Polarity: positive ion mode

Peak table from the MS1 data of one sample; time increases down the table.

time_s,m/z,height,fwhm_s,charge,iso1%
868,111.522,8.5e0,10,-,-
869,128.035,1.2e1,8,-,-
870,338.343,1.5e1,6,-,-
870,223.996,1.4e1,21,-,-
870,512.427,8.1e0,8,-,-
871,526.447,2.5e1,7,-,-
873,186.988,1.4e1,12,-,-
873,284.920,8.1e0,5,-,-
873,685.544,4.1e0,5,-,-
874,424.364,9.1e0,16,-,-
874,790.640,7.1e0,10,-,-
875,702.573,1.8e1,8,-,-
875,135.975,1.1e1,7,-,-
876,614.502,2.5e1,13,-,-
876,183.966,9.1e0,9,-,-
877,452.416,1.5e1,8,-,-
878,245.885,2.5e1,13,-,-
878,137.967,8.1e0,12,-,-
879,526.454,2.3e1,6,-,-
879,241.885,8.1e0,8,-,-
879,468.393,5.1e0,11,-,-
880,496.431,1.1e1,12,-,-
880,672.558,1.1e1,7,-,-
880,408.380,1.1e1,7,-,-
880,536.179,5.1e0,10,-,-
881,482.415,2.0e1,12,-,-
883,184.993,2.9e1,8,-,-
883,391.293,1.3e1,15,-,-
883,187.932,1.0e1,15,-,-
883,172.989,9.8e0,22,-,-
883,293.891,7.1e0,9,-,-
885,139.990,1.8e1,15,-,-
885,746.580,1.3e1,12,-,-
885,108.910,8.1e0,9,-,-
886,179.071,9.1e0,22,-,-
886,716.563,8.1e0,6,-,-
886,707.504,6.1e0,9,-,-
889,570.477,2.5e1,15,-,-
889,149.938,1.7e1,6,-,-
890,142.995,1.6e1,5,-,-
890,281.062,9.1e0,5,-,-
891,659.554,9.1e0,8,-,-
892,536.196,7.1e0,8,-,-
892,512.432,4.7e0,7,-,-
893,185.931,7.1e0,7,-,-
894,496.444,8.9e0,6,-,-
894,187.996,5.1e0,10,-,-
895,184.994,2.3e1,8,-,-
895,297.095,1.6e1,7,-,-
896,133.976,1.9e1,6,-,-
896,746.594,1.3e1,13,-,-
896,438.388,1.0e1,9,-,-
896,100.118,7.1e0,9,-,-
897,927.278,1.2e1,14,-,-
897,137.967,7.1e0,11,-,-
898,147.946,2.0e1,9,-,-
898,526.445,1.8e1,12,-,-
898,139.995,1.7e1,18,-,-
898,284.920,1.3e1,8,-,-
898,270.289,1.1e1,14,-,-
898,153.130,9.1e0,8,-,-
898,672.522,8.1e0,10,-,-
898,659.528,7.1e0,6,-,-
898,114.079,7.1e0,10,-,-
899,391.300,1.7e1,9,-,-
899,396.344,8.1e0,7,-,-
899,247.880,5.1e0,9,-,-
900,156.994,9.1e0,6,-,-
900,116.968,7.1e0,11,-,-
901,111.526,1.4e1,8,-,-
901,112.523,8.1e0,15,-,-
902,223.994,2.3e1,20,-,-
902,614.500,2.2e1,9,-,-
902,113.018,9.1e0,6,-,-
902,241.899,8.0e0,9,-,-
902,109.516,7.1e0,23,-,-
902,421.359,6.1e0,5,-,-
903,610.215,7.1e0,7,-,-
904,658.536,2.1e1,18,-,-
904,112.090,8.1e0,11,-,-
905,139.991,2.7e1,19,-,-
905,102.093,2.0e1,9,-,-
905,703.561,1.6e1,9,-,-
905,108.517,1.2e1,10,-,-
905,149.027,1.1e1,8,-,-
905,452.400,1.1e1,12,-,-
905,498.409,9.1e0,5,-,-
905,236.175,6.1e0,9,-,-
906,113.968,2.2e1,34,-,-
906,244.894,1.6e1,15,-,-
906,286.913,9.1e0,9,-,-
906,611.195,7.7e0,8,-,-
906,313.923,7.1e0,11,-,-
906,364.349,5.1e0,10,-,-
907,526.453,2.6e1,8,-,-
907,147.939,2.1e1,8,-,-
907,114.961,7.1e0,8,-,-
907,807.259,5.1e0,9,-,-
908,183.966,1.2e1,5,-,-
908,137.970,1.1e1,12,-,-
